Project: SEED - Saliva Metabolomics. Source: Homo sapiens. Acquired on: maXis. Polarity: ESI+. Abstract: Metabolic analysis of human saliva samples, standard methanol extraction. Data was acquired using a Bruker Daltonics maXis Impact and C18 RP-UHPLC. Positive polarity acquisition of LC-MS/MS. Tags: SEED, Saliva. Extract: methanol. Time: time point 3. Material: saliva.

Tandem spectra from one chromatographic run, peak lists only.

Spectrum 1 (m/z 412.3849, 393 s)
```text
1. 98.9858: 0.032
2. 102.0924: 0.220
3. 123.1194: 0.047
4. 184.1745: 0.050
5. 255.2359: 0.895
6. 256.2370: 0.107
7. 272.2634: 0.171
8. 273.2647: 0.056
9. 312.2931: 1.000
10. 313.2957: 0.141
11. 338.3123: 0.043
12. 371.1743: 0.033
13. 412.3833: 0.361
```

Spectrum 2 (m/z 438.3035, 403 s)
```text
1. 84.0832: 0.044
2. 155.0121: 0.108
3. 266.2878: 1.000
4. 267.2914: 0.291
5. 284.2985: 0.212
6. 285.3010: 0.037
7. 337.2052: 0.032
8. 364.2662: 0.048
9. 420.2924: 0.086
10. 438.3023: 0.067
```

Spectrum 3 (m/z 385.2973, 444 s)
```text
1. 86.0968: 0.052
2. 125.0019: 0.089
3. 163.0148: 0.120
4. 295.2021: 0.152
5. 313.2061: 0.214
6. 331.2220: 0.252
7. 385.2965: 1.000
```

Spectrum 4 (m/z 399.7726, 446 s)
```text
1. 86.0981: 0.044
2. 163.0170: 0.093
3. 166.0656: 0.033
4. 184.0754: 0.071
5. 311.2989: 1.000
6. 312.3025: 0.202
7. 313.2072: 0.083
8. 313.3019: 0.047
9. 321.2132: 0.102
10. 322.2153: 0.035
11. 331.2183: 0.083
12. 339.2270: 0.137
13. 340.2271: 0.061
14. 341.2337: 0.047
15. 343.2241: 0.038
16. 357.2386: 0.037
```

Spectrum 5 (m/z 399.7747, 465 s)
```text
1. 86.0964: 0.062
2. 121.0231: 0.057
3. 124.9997: 0.205
4. 162.9494: 0.084
5. 163.0184: 0.287
6. 184.0750: 0.111
7. 295.2001: 0.178
8. 296.2013: 0.056
9. 311.2976: 0.134
10. 313.2077: 0.366
11. 321.2128: 0.342
12. 322.2168: 0.199
13. 331.2180: 0.298
14. 339.2249: 1.000
15. 340.2267: 0.188
16. 341.2238: 0.071
17. 357.2352: 0.176
18. 358.2351: 0.094
```

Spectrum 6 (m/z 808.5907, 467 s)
```text
1. 146.9839: 0.152
2. 184.0755: 1.000
3. 185.0782: 0.045
4. 603.5399: 0.044
5. 625.5210: 0.127
6. 626.5272: 0.060
7. 749.5177: 0.089
8. 750.5212: 0.051
9. 808.5914: 0.183
```

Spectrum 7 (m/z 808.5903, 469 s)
```text
1. 146.9836: 0.171
2. 184.0753: 1.000
3. 185.0783: 0.048
4. 603.5375: 0.058
5. 625.5221: 0.125
6. 626.5251: 0.063
7. 749.5182: 0.116
8. 750.5188: 0.064
9. 808.5895: 0.205
```

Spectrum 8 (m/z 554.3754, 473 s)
```text
1. 95.0878: 0.041
2. 299.2015: 0.075
3. 313.2047: 0.041
4. 314.2062: 0.055
5. 389.2582: 0.071
6. 447.2956: 0.099
7. 478.3269: 0.076
8. 551.6348: 0.105
9. 554.3754: 1.000
```

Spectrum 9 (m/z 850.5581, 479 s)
```text
1. 86.0973: 0.046
2. 146.9837: 0.298
3. 184.0749: 0.316
4. 185.0805: 0.033
5. 478.3325: 0.093
6. 504.3489: 0.078
7. 577.5220: 0.147
8. 578.5302: 0.090
9. 599.5106: 0.247
10. 600.5103: 0.081
11. 723.4980: 0.319
12. 724.5007: 0.199
13. 725.5087: 0.043
14. 782.5748: 1.000
15. 783.5768: 0.434
16. 784.5753: 0.115
17. 792.5936: 0.046
18. 850.5646: 0.064
```

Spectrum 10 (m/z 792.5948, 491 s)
```text
1. 146.9830: 0.111
2. 184.0754: 0.840
3. 185.0779: 0.176
4. 186.0798: 0.083
5. 265.2549: 0.061
6. 267.2704: 0.042
7. 339.2926: 0.041
8. 341.3071: 0.059
9. 352.2874: 0.050
10. 604.5435: 0.041
11. 605.5557: 1.000
12. 606.5598: 0.465
13. 607.5637: 0.094
14. 733.5218: 0.131
15. 734.5242: 0.075
16. 735.5281: 0.043
17. 789.6148: 0.047
18. 792.5944: 0.116
```

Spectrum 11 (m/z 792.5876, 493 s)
```text
1. 95.0871: 0.041
2. 146.9838: 0.109
3. 184.0753: 0.808
4. 185.0778: 0.158
5. 186.0796: 0.087
6. 265.2570: 0.053
7. 339.2919: 0.049
8. 341.3085: 0.045
9. 352.2884: 0.066
10. 587.5453: 0.038
11. 605.5554: 1.000
12. 606.5592: 0.453
13. 607.5607: 0.094
14. 733.5198: 0.103
15. 734.5250: 0.057
16. 735.5339: 0.037
17. 789.6134: 0.042
18. 792.5926: 0.104
```

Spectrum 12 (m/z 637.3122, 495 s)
```text
1. 147.1198: 0.075
2. 239.0492: 0.050
3. 295.1138: 0.033
4. 337.0273: 0.238
5. 338.0311: 0.038
6. 393.0902: 0.366
7. 394.0978: 0.062
8. 469.1225: 0.059
9. 525.1865: 0.389
10. 526.1882: 0.139
11. 527.1932: 0.044
12. 581.2482: 1.000
13. 582.2520: 0.349
14. 583.2480: 0.082
15. 637.3128: 0.263
```

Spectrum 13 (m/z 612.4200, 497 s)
```text
1. 389.2546: 0.035
2. 478.3377: 0.037
3. 609.3615: 0.026
4. 612.4202: 1.000
```

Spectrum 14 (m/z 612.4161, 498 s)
```text
1. 117.0929: 0.077
2. 233.1743: 0.033
3. 313.2023: 0.037
4. 331.2204: 0.061
5. 371.2498: 0.033
6. 389.2565: 0.057
7. 447.2997: 0.048
8. 505.3331: 0.038
9. 612.4166: 1.000
```

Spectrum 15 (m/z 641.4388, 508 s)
```text
1. 115.0867: 0.050
2. 183.0659: 0.037
3. 313.2012: 0.033
4. 331.1956: 0.033
5. 389.2520: 0.042
6. 447.2935: 0.050
7. 639.4019: 0.033
8. 641.4402: 1.000
```

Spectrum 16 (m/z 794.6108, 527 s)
```text
1. 86.0973: 0.034
2. 146.9834: 0.132
3. 184.0748: 1.000
4. 185.0786: 0.077
5. 341.3060: 0.031
6. 605.5546: 0.208
7. 606.5587: 0.559
8. 607.5604: 0.128
9. 608.5673: 0.035
10. 733.5182: 0.075
11. 734.5229: 0.030
12. 735.5337: 0.081
13. 737.5225: 0.031
14. 782.5714: 0.042
15. 792.5931: 0.053
16. 794.6097: 0.140
```

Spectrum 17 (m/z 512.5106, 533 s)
```text
1. 102.0919: 0.047
2. 228.2335: 0.218
3. 256.2651: 0.773
4. 257.2695: 0.254
5. 274.2773: 0.107
6. 283.2665: 0.919
7. 284.2712: 0.138
8. 311.2979: 0.098
9. 512.5078: 1.000
```

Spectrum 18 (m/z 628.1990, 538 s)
```text
1. 223.0653: 0.660
2. 224.0650: 0.139
3. 225.0472: 0.284
4. 266.9991: 0.188
5. 281.0532: 0.290
6. 285.0117: 0.325
7. 286.0136: 0.106
8. 297.0842: 0.125
9. 299.0650: 0.555
10. 300.0630: 0.131
11. 341.0236: 0.123
12. 342.0268: 0.109
13. 355.0721: 1.000
14. 356.0734: 0.494
15. 357.0691: 0.232
16. 359.0324: 0.239
17. 371.1060: 0.204
18. 429.0924: 0.157
```

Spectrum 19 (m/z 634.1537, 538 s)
```text
1. 133.0898: 0.080
2. 225.0495: 0.089
3. 228.0458: 0.087
4. 285.0074: 0.073
5. 299.0607: 0.093
6. 356.0743: 0.076
7. 357.0673: 0.210
8. 358.0679: 0.095
9. 360.0337: 0.072
10. 631.4846: 0.089
11. 632.4946: 0.144
12. 634.1525: 1.000
```

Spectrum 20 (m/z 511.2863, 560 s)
```text
1. 142.9398: 1.000
2. 144.9346: 0.048
3. 256.2680: 0.049
4. 283.2695: 0.040
```

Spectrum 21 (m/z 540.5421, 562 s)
```text
1. 88.0746: 0.036
2. 123.0428: 0.038
3. 177.0909: 0.035
4. 256.2667: 0.908
5. 257.2704: 0.124
6. 274.2782: 0.069
7. 282.2826: 0.200
8. 283.2655: 0.337
9. 284.2982: 0.399
10. 285.3011: 0.044
11. 302.3116: 0.045
12. 311.2977: 0.633
13. 312.3028: 0.157
14. 538.5319: 0.039
15. 540.5385: 1.000
```

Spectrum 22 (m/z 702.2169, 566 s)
```text
1. 184.0747: 0.604
2. 223.0653: 0.384
3. 225.0456: 0.134
4. 267.0016: 0.100
5. 281.0525: 0.176
6. 285.0122: 0.251
7. 297.0849: 0.086
8. 299.0635: 0.385
9. 300.0655: 0.131
10. 341.0200: 0.165
11. 355.0723: 1.000
12. 356.0732: 0.360
13. 357.0716: 0.212
14. 359.0303: 0.358
15. 360.0330: 0.123
16. 371.1038: 0.197
17. 372.1050: 0.113
18. 429.0915: 0.250
```

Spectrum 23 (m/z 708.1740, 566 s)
```text
1. 184.0746: 1.000
2. 185.0779: 0.068
3. 223.0659: 0.042
4. 224.0649: 0.040
5. 301.0640: 0.035
6. 355.0730: 0.038
7. 356.0728: 0.047
8. 357.0688: 0.084
9. 358.0706: 0.043
10. 706.5792: 0.048
11. 708.1734: 0.542
```

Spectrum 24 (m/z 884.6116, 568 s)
```text
1. 184.0745: 0.020
2. 283.0202: 0.051
3. 305.9836: 0.058
4. 306.9839: 0.008
5. 325.0015: 0.006
6. 341.3126: 0.006
7. 605.5503: 0.011
8. 606.5615: 0.006
9. 627.5305: 0.012
10. 881.4918: 0.006
11. 881.5497: 0.006
12. 882.5030: 0.015
13. 884.6121: 1.000
```

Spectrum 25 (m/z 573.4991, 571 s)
```text
1. 184.0744: 0.012
2. 264.2701: 0.021
3. 293.1454: 0.013
4. 571.4731: 0.042
5. 573.4987: 1.000
```

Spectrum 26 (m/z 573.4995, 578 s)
```text
1. 140.0698: 0.075
2. 211.0940: 0.069
3. 384.3345: 0.053
4. 571.2910: 0.059
5. 571.4197: 0.071
6. 571.4806: 0.159
7. 573.4992: 1.000
```

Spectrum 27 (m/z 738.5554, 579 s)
```text
1. 125.0007: 0.037
2. 164.0099: 0.036
3. 184.0749: 1.000
4. 185.0783: 0.055
5. 735.5789: 0.037
6. 738.5551: 0.683
```

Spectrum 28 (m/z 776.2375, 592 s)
```text
1. 184.0743: 0.550
2. 223.0646: 0.360
3. 225.0447: 0.124
4. 267.0022: 0.110
5. 281.0531: 0.204
6. 285.0115: 0.208
7. 299.0637: 0.432
8. 300.0656: 0.107
9. 341.0197: 0.189
10. 355.0720: 1.000
11. 356.0725: 0.406
12. 357.0692: 0.185
13. 359.0307: 0.308
14. 360.0323: 0.147
15. 371.1039: 0.358
16. 372.1051: 0.112
17. 429.0910: 0.210
18. 430.0927: 0.109
```

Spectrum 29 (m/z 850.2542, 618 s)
```text
1. 149.0460: 0.108
2. 223.0637: 0.169
3. 281.0532: 0.148
4. 285.0108: 0.143
5. 297.0831: 0.068
6. 299.0644: 0.246
7. 300.0646: 0.087
8. 341.0178: 0.099
9. 355.0720: 1.000
10. 356.0715: 0.322
11. 357.0687: 0.192
12. 359.0310: 0.250
13. 371.1032: 0.313
14. 372.1034: 0.115
15. 373.0970: 0.109
16. 429.0886: 0.185
17. 430.0912: 0.095
18. 445.1226: 0.119
```

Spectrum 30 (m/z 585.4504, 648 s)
```text
1. 137.0572: 0.067
2. 181.0818: 0.054
3. 209.0792: 0.047
4. 223.0937: 0.049
5. 237.1096: 0.045
6. 251.1251: 0.060
7. 529.3950: 0.095
8. 583.3015: 0.049
9. 583.4351: 0.045
10. 585.4503: 1.000
```

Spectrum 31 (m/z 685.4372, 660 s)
```text
1. 562.5157: 0.006
2. 685.4393: 1.000
```

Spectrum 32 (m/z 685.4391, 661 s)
```text
1. 685.4390: 1.000
```

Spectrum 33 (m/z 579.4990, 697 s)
```text
1. 223.0945: 0.052
2. 237.1139: 0.077
3. 268.3007: 1.000
4. 269.3057: 0.233
5. 277.1446: 0.075
6. 286.3086: 0.104
7. 312.3276: 0.174
8. 562.5942: 0.311
9. 563.6066: 0.118
10. 577.4068: 0.070
11. 579.4941: 0.707
```
